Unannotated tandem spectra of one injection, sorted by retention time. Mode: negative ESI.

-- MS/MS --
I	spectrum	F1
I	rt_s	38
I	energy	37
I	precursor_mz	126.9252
M/Z        Int.
---------------------
126.9055   1000

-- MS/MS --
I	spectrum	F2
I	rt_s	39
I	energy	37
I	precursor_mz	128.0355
M/Z        Int.
---------------------
52.4915    425
52.6141    426
70.9092    459
72.3786    884
76.0174    506
84.2300    482
113.1581   485
128.0355   1000

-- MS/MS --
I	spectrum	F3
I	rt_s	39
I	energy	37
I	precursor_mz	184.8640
M/Z        Int.
---------------------
50.0256    26
69.3649    30
93.2833    34
101.7746   32
126.9054   1000
184.8647   356

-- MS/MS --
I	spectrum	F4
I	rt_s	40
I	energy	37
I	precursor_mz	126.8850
M/Z        Int.
---------------------
126.9053   1000
127.0514   6

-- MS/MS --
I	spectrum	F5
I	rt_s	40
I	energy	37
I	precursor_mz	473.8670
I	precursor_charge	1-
M/Z        Int.
---------------------
124.5099   40
125.9446   35
126.9052   785
131.5075   37
145.2801   38
276.8006   1000

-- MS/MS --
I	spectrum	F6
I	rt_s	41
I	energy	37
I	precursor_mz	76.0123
M/Z        Int.
---------------------
72.6217    187
76.0122    1000

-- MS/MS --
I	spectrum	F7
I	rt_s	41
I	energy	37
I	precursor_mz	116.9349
M/Z        Int.
---------------------
60.6844    77
73.0298    486
97.3054    79
116.9351   1000

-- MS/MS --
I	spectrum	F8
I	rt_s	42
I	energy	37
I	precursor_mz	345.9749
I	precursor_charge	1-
M/Z        Int.
---------------------
62.2510    238
70.6561    201
72.1558    200
100.9462   1000
102.2658   195
305.2676   203

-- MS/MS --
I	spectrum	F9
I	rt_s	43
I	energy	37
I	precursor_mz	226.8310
M/Z        Int.
---------------------
71.0674    279
99.9259    746
185.0355   52
226.8311   1000

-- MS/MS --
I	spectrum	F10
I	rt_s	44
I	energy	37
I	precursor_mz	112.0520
M/Z        Int.
---------------------
59.3839    147
62.7843    142
68.3275    149
71.9736    326
71.9770    190
72.3979    142
75.1275    139
112.0521   1000

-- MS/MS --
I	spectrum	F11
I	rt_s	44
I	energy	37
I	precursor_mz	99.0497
M/Z        Int.
---------------------
82.9543    1000
99.0499    194

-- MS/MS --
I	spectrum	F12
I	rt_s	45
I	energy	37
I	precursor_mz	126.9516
M/Z        Int.
---------------------
126.9053   1000

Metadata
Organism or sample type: Mus musculus
Instrument: Thermo Q Exactive Plus Orbitrap
Preparation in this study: Hepatocytes extracted on dry ice with 80:20 methanol:water, dried, reconstituted in acetonitrile:methanol:water; mixed mode HILICpak VT50 2D column, Q Exactive Plus, negative ESI, full MS 65-975 m/z.
Material: primary hepatocytes
Treatment: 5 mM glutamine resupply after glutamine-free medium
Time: 60 min after glutamine
Genotype: wild type
Sample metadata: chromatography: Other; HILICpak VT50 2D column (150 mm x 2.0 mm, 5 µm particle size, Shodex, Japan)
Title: GLS2KO vs WT mouse hepatocytes
Repository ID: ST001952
